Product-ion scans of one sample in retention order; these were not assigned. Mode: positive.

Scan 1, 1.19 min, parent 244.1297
84.080 34
85.075 14
86.096 46
87.058 13
95.060 11
99.022 10
110.071 10
113.072 15
113.108 16
116.071 18
126.038 18
130.087 12
141.068 15
141.102 18
142.106 10
142.962 11
152.119 10
153.102 34
166.087 14
198.124 100
226.121 15
244.128 93

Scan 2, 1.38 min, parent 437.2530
84.081 12
86.098 16
127.048 10
136.064 19
147.075 9
156.076 19
157.094 11
158.091 9
175.120 10
176.122 11
185.099 24
202.108 16
235.118 20
239.151 27
244.132 10
257.156 22
274.189 100
275.151 14
286.136 9
290.078 9
321.156 44
437.251 52

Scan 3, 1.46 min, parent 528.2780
129.103 20
157.106 10
160.068 12
183.076 12
184.155 10
189.087 33
194.051 16
200.138 13
215.138 15
241.128 46
246.135 27
263.101 20
269.130 19
286.152 35
336.961 12
354.211 13
371.235 30
378.175 11
398.259 11
500.281 100
501.288 11
528.276 39

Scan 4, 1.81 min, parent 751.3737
130.083 7
152.059 8
224.067 7
227.122 8
244.170 20
283.170 12
301.192 27
319.182 7
352.164 19
380.157 8
386.084 7
451.187 22
469.274 17
493.233 10
508.151 7
524.193 7
526.301 11
527.302 7
610.280 10
633.123 7
653.315 8
751.370 100

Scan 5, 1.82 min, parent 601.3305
86.096 73
87.059 17
87.102 20
147.076 39
189.090 14
199.181 100
212.064 16
213.056 14
227.064 14
227.174 47
228.136 16
244.092 18
247.101 17
261.119 29
323.099 15
324.083 21
325.155 19
341.110 36
358.137 42
375.165 20
438.237 14
456.243 16

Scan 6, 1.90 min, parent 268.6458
86.096 4
98.061 8
120.080 6
175.120 5
183.150 29
211.145 100
212.148 7
253.166 8

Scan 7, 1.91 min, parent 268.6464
86.098 5
98.061 10
120.082 11
141.103 7
166.123 4
175.118 4
183.150 29
211.145 100
212.148 10
253.166 9

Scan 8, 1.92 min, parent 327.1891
86.096 45
97.051 38
115.087 40
116.091 44
121.081 36
127.088 96
129.104 80
138.052 37
141.104 40
152.108 34
155.082 100
175.116 44
178.089 50
180.090 44
192.168 34
211.098 46
213.122 73
249.145 58
272.165 73
285.278 36
308.677 35
313.148 40

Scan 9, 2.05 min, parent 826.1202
188.072 36
189.076 4
205.098 15
622.028 100
623.029 13

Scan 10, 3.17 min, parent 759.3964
86.098 22
116.070 16
136.076 18
159.092 15
182.081 21
199.181 10
203.105 8
227.176 17
253.116 17
272.128 12
282.145 11
335.173 15
353.182 19
360.191 9
373.184 11
385.207 8
496.236 8
515.246 9
534.255 100
535.261 38
661.324 12
695.404 8

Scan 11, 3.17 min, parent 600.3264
86.098 4
101.073 3
126.056 4
169.134 8
187.146 3
195.113 4
197.129 18
215.139 5
263.140 67
264.143 13
296.197 16
298.177 5
325.188 3
331.159 3
360.192 100
361.195 21
362.199 4
367.272 4
395.267 8
397.245 3

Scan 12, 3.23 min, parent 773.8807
86.097 17
136.076 22
182.080 16
199.179 31
213.125 22
227.175 12
233.131 54
261.124 66
262.128 21
263.139 11
312.228 14
345.145 16
359.118 12
360.191 82
361.195 13
442.199 100
443.199 35
459.254 14
545.233 11
600.289 10
702.310 16
714.349 9

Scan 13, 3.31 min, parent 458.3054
86.097 7
110.072 50
138.068 7
183.151 11
211.147 6
223.156 22
229.155 100
230.160 15
233.141 6
251.152 29
252.153 4
261.133 5
279.147 13
324.227 6
346.224 9
364.234 90
365.241 21
366.240 5
376.201 5
392.234 8
433.296 5
449.323 5

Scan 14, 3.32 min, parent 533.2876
86.098 100
110.072 92
116.071 59
155.096 16
167.163 14
169.136 16
183.147 40
187.144 40
188.150 19
211.148 16
215.137 32
229.151 14
251.149 16
279.142 12
326.203 24
376.232 12
397.699 14
428.758 14
443.255 14
459.729 17
463.196 17
520.742 12

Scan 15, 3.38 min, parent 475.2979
86.095 8
110.072 47
120.081 12
183.148 7
211.143 8
223.155 23
229.155 100
230.158 16
251.152 25
252.155 4
279.148 8
354.230 5
364.232 9
365.243 4
374.213 5
376.192 4
380.214 7
392.228 8
398.220 78
399.220 20
400.229 4
466.291 6

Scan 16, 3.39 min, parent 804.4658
136.077 3
169.136 3
211.146 4
217.135 3
219.149 10
245.134 4
247.145 19
248.148 4
263.140 29
344.199 4
346.214 21
347.215 8
360.192 100
361.197 23
443.264 6
445.278 4

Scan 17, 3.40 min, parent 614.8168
86.097 100
87.097 7
116.073 8
120.082 19
136.076 34
189.123 32
217.136 11
229.155 10
249.161 39
250.159 7
258.143 10
277.156 54
286.138 14
327.132 12
398.174 8
417.180 17
418.191 11
440.224 29
502.263 11
511.254 9
530.261 21
531.265 19

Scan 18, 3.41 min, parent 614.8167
86.097 100
116.069 27
136.072 14
189.122 73
199.183 15
200.141 15
217.134 26
249.161 61
258.148 17
277.156 43
278.157 13
286.149 13
316.169 27
355.044 14
360.159 21
399.233 15
417.179 48
434.219 18
441.218 15
502.265 24
503.265 34
530.264 15

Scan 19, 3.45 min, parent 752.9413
84.081 4
86.098 7
126.056 5
166.085 6
183.149 6
197.130 5
213.125 6
213.159 5
263.141 38
360.193 100
361.199 30
362.201 6
518.776 5
523.818 5
524.308 4
621.868 4
663.395 4
695.372 4
722.038 4
730.935 4
732.334 4
740.856 4

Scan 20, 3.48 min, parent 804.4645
120.080 10
136.074 4
171.147 3
195.111 7
199.143 10
217.137 5
229.153 5
245.130 8
246.134 4
263.137 16
298.217 5
314.154 6
342.184 7
343.178 4
360.192 30
361.203 5
410.210 22
507.262 100
508.264 28
509.267 10
606.340 6
804.459 4

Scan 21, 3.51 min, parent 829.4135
120.082 17
185.041 13
197.129 15
211.094 23
213.122 22
227.105 42
243.141 21
340.194 16
358.198 100
359.199 59
521.258 33
538.319 15
582.036 12
605.324 16
622.020 14
638.197 15
644.023 16
711.321 14
737.740 14
747.953 14
826.990 13
827.436 16

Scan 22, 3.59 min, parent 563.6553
86.096 51
110.073 20
120.090 11
136.072 13
142.124 21
171.081 12
183.146 22
187.145 29
197.129 40
215.140 43
217.083 19
223.155 11
229.155 100
230.158 19
244.091 14
251.146 43
289.166 11
312.150 11
315.212 11
366.179 17
431.210 14
445.202 12

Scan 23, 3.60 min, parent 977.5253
227.102 13
296.201 12
306.152 14
326.177 16
444.246 23
457.215 9
532.243 23
543.318 8
584.304 30
585.312 9
609.393 9
721.414 9
739.430 16
810.401 17
811.400 9
820.489 43
821.491 20
838.504 100
839.500 32
840.511 15
841.493 9
909.476 8

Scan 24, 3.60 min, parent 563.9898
86.097 28
110.071 25
157.058 9
159.096 8
169.136 9
187.146 59
197.131 10
215.138 37
225.146 9
229.156 100
251.151 36
262.114 10
293.051 9
310.210 19
338.185 11
388.943 10
439.228 8
457.976 8
477.216 9
495.234 9
530.289 8
532.282 8

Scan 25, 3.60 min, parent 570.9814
86.098 19
110.072 18
140.068 7
152.104 6
169.138 11
183.149 13
187.106 6
187.147 13
197.133 14
215.113 9
215.139 11
229.155 100
234.133 7
319.212 6
364.234 7
422.728 6
450.831 6
451.706 6
454.162 5
482.204 7
568.359 11
569.376 6

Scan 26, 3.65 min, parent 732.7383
185.166 14
198.140 16
213.125 54
213.160 39
214.163 19
217.128 15
229.158 68
244.138 15
274.921 18
326.207 100
337.218 20
339.713 13
341.170 15
356.190 14
360.184 14
376.241 21
414.265 14
446.281 14
485.249 13
542.171 13
671.300 18
709.893 15

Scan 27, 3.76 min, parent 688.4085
116.071 26
183.153 31
211.146 43
215.066 13
218.087 13
229.156 16
250.118 47
254.199 14
263.138 14
290.087 15
326.210 34
335.208 18
363.206 100
444.084 14
460.255 39
460.292 14
498.049 14
540.743 14
573.337 20
573.372 19
610.352 14
688.402 27

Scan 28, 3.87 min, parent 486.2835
80.947 12
86.101 24
110.077 13
161.101 11
166.087 12
180.932 11
184.072 11
212.130 15
219.058 13
229.155 11
246.128 15
288.857 14
331.228 13
370.170 13
376.982 13
396.245 11
404.991 15
411.167 11
411.251 14
412.250 31
430.017 12
486.288 100

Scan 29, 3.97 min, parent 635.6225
104.051 41
106.048 11
120.080 12
166.085 9
187.111 14
202.052 16
219.083 40
247.075 100
248.081 12
270.143 10
346.142 13
426.687 9
484.256 11
498.257 9
520.314 9
520.574 14
538.281 24
547.246 10
572.960 9
591.183 13
610.986 9
633.221 10

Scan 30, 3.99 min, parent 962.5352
86.097 18
272.126 10
272.183 13
286.142 15
300.170 100
301.175 31
357.212 11
385.204 13
399.227 15
400.246 9
413.255 45
414.259 14
470.280 15
498.298 16
550.283 13
554.246 14
560.266 14
684.374 10
698.382 15
797.450 21
798.438 10
962.533 21

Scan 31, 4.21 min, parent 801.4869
145.102 15
216.127 15
222.124 37
227.139 13
229.155 100
247.128 12
250.120 43
317.032 12
360.190 16
363.205 13
364.216 13
439.288 18
460.261 41
461.248 18
573.346 33
587.311 14
597.926 12
624.786 12
640.799 12
689.707 13
788.516 13
801.478 19

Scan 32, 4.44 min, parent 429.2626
151.133 5
155.088 5
159.065 4
171.137 5
184.120 4
247.038 4
262.122 3
266.124 5
280.819 4
298.099 3
324.759 4
325.255 4
334.185 4
341.006 5
345.144 4
354.978 6
365.152 4
365.785 4
386.851 4
412.232 3
413.746 5
429.258 100

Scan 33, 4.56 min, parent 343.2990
84.081 10
85.103 8
86.100 10
95.089 10
102.030 8
118.090 9
129.104 10
133.024 9
133.108 12
145.050 9
160.925 10
182.082 9
183.172 28
209.977 8
214.903 11
240.234 100
241.240 12
262.137 9
297.064 9
310.215 10
327.858 8
341.166 9

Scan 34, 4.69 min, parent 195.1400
80.059 7
84.960 4
85.948 8
105.068 7
107.050 56
108.053 11
109.960 7
118.923 8
123.082 6
135.045 100
136.045 6
138.936 5
141.969 6
150.095 9
156.896 5
163.063 7
167.079 7
172.950 8
179.081 5

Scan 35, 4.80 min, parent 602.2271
86.093 11
112.049 12
120.084 10
156.078 12
200.949 9
230.116 11
251.099 11
291.182 11
326.198 11
357.067 11
397.147 11
440.033 11
449.840 10
454.127 13
538.201 9
540.195 10
541.270 10
544.263 100
545.272 39
578.241 23
579.243 14
596.272 10

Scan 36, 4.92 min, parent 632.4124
245.153 3
337.250 4
355.263 100
356.268 26
357.273 6
373.275 26
374.275 4
410.262 3
431.279 26
432.280 6
447.241 14
448.247 6
465.254 28
466.257 9
483.264 11

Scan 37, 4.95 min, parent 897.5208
80.947 4
355.260 5
373.276 4
431.273 7
432.282 7
453.262 15
454.260 5
489.235 100
490.240 24
491.233 27
492.241 8
678.352 5
856.515 5
862.539 3
877.509 5
897.528 6

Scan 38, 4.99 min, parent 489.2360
80.949 29
82.947 21
135.127 11
185.135 9
199.115 10
213.167 23
286.204 10
329.052 12
421.246 13
429.235 10
431.279 39
432.277 14
433.247 16
446.228 13
447.237 56
448.249 17
453.256 73
456.750 15
465.251 100
466.258 27
471.269 14
483.272 20

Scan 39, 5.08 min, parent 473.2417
124.937 36
129.070 51
162.117 44
178.892 36
198.996 35
244.973 44
253.097 40
264.964 44
294.000 49
355.275 46
357.207 44
364.905 52
369.203 58
375.977 41
397.272 100
413.248 67
431.244 91
431.277 87
449.240 83
454.290 39
455.291 38
467.273 82

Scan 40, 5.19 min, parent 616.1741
99.987 35
107.968 26
158.963 41
212.872 28
222.911 26
245.946 25
291.938 29
414.828 26
415.983 27
442.802 24
455.992 42
458.000 35
475.992 29
477.970 33
498.145 33
531.775 33
539.953 26
540.007 100
555.823 33
557.167 98
558.175 66
614.197 32

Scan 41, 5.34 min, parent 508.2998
86.095 8
123.120 9
149.135 11
160.922 6
242.934 8
267.083 10
270.955 7
346.769 6
361.186 10
379.190 11
380.019 7
396.831 6
410.197 13
427.121 9
453.252 9
471.269 7
472.128 14
472.237 7
472.292 8
472.940 9
482.025 9
508.301 100

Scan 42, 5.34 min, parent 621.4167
289.947 9
291.939 7
309.948 5
311.952 5
329.957 5
331.955 10
333.954 4
353.956 8
391.978 4
393.974 21
395.965 6
413.976 11
415.974 11
416.964 4
455.987 23
475.999 16
477.990 34
478.995 8
540.006 100
541.005 9
558.016 26
559.011 5

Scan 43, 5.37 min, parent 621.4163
248.979 5
267.943 6
269.933 6
272.935 5
309.951 6
311.951 6
331.953 9
336.950 6
351.959 10
373.972 6
393.971 19
413.982 16
415.975 16
455.984 17
457.987 6
475.997 27
477.988 43
478.991 10
540.007 100
541.006 20
558.016 42
602.023 6

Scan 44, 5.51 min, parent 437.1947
90.977 6
112.999 7
140.965 7
154.942 5
178.936 6
206.926 7
208.927 6
220.938 6
236.146 5
251.883 8
258.930 6
259.167 6
314.879 11
315.886 5
333.179 7
337.831 6
351.882 6
385.051 7
390.780 7
391.794 6
396.901 7
437.192 100

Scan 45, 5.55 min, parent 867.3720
453.167 100
454.171 29
455.167 10

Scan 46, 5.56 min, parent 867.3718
437.191 4
453.168 100
454.169 26
455.169 10

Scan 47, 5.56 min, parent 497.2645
83.061 49
119.083 10
124.992 15
144.010 10
145.012 11
161.012 11
184.075 15
184.886 11
185.011 16
197.088 12
211.150 12
253.079 10
280.962 9
289.082 9
289.877 10
367.800 10
374.818 10
435.236 9
437.195 100
438.200 37
439.211 11
471.173 13

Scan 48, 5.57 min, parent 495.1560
83.064 29
135.116 11
158.963 10
161.098 10
164.071 11
164.919 10
184.074 10
206.929 10
227.059 17
249.014 15
269.119 11
269.926 12
290.238 10
329.192 10
402.820 10
430.860 10
437.193 100
438.191 11
450.956 11
457.092 12
465.250 11
493.327 11

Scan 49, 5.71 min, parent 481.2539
82.957 7
103.937 8
133.974 11
161.134 10
183.155 8
194.890 9
194.952 11
196.952 10
203.191 16
244.859 9
251.060 8
261.976 9
271.866 9
278.059 9
316.857 9
378.129 9
399.204 8
400.148 8
427.015 10
435.249 100
436.263 33
464.179 10

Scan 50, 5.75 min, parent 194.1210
91.057 9
92.899 5
95.051 10
107.050 95
132.934 12
134.845 6
135.044 100
136.046 36
136.935 8
138.110 9
146.101 9
149.046 10
152.071 6
152.109 8
162.903 12
170.921 6
192.124 11
194.123 12

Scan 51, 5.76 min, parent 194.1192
80.057 5
84.057 7
84.939 7
100.977 8
101.021 5
107.050 100
108.057 14
118.918 5
132.958 5
135.044 99
136.046 7
136.934 6
149.108 6
154.945 7
163.115 5
194.121 5

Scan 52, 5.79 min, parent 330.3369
106.095 12
122.064 8
130.048 8
133.978 11
139.001 7
154.074 9
156.099 8
157.159 8
172.953 8
173.133 10
175.044 6
184.071 12
192.975 8
195.118 10
213.165 7
230.867 8
231.874 12
240.879 7
244.116 8
286.311 8
312.331 13
330.337 100

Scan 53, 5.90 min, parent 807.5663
415.282 100
416.286 24
417.295 6
433.298 22
434.291 7

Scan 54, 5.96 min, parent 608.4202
215.178 4
221.157 3
339.269 4
357.279 100
358.282 27
359.288 3
403.271 4
412.275 6
431.249 16
432.251 5
449.259 22
450.260 5
467.270 12

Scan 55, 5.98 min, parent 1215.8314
431.257 3
437.264 18
438.275 3
823.538 100
824.541 52
825.548 13
826.542 5
827.535 3
829.556 35
830.561 9

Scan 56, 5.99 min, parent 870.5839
82.946 7
153.128 6
306.277 6
337.275 100
338.279 16
415.282 9
417.249 7
429.229 9
431.236 5
437.264 26
460.285 41
473.245 26
474.244 23
475.235 32
475.286 5
475.784 7
476.247 10
477.248 11
478.292 74
479.300 16
480.301 8
501.217 8

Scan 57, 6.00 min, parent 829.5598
357.274 4
415.283 13
416.287 6
435.251 5
436.248 4
437.195 31
437.264 100
438.198 8
438.268 20
439.110 4
439.205 3
455.281 5
456.284 4
628.420 4
636.378 4
757.514 4
773.538 3
825.549 7
826.545 3
829.559 30

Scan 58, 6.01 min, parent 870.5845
80.946 11
82.945 11
337.274 39
397.222 10
411.207 12
437.261 25
460.280 15
472.722 11
473.243 19
474.239 15
475.237 100
475.800 16
476.242 36
476.301 18
476.711 10
476.792 16
477.234 10
478.293 63
479.302 27
582.825 12
704.642 11
840.539 10

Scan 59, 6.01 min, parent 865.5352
80.948 14
82.946 5
216.072 5
337.254 4
337.287 4
415.274 5
437.263 21
438.266 9
473.240 100
474.248 20
475.237 29
475.800 4
476.239 9
476.289 4
478.291 8
529.274 3
627.415 5
627.880 3
691.339 3
712.383 3
808.226 4
826.556 4

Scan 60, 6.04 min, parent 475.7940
80.947 25
82.945 48
104.107 60
184.072 57
240.100 28
280.159 37
289.157 26
337.210 24
337.277 26
395.224 28
413.241 72
414.252 42
415.280 100
416.287 35
431.247 85
437.259 60
438.261 32
449.260 72
450.262 32
467.270 30
473.208 25
473.244 55

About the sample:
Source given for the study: multiple bacteria species
Acquired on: maXis
Preparation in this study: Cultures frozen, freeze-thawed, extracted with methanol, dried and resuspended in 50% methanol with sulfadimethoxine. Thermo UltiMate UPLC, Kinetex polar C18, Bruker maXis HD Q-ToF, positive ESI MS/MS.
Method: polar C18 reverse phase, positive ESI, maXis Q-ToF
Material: bacterial culture
Time: 72 h anaerobic incubation
Extract: methanol
Strain: Clostridium sp. 7_2_43FAA
Medium: fecal culture medium with bile salts
Dataset: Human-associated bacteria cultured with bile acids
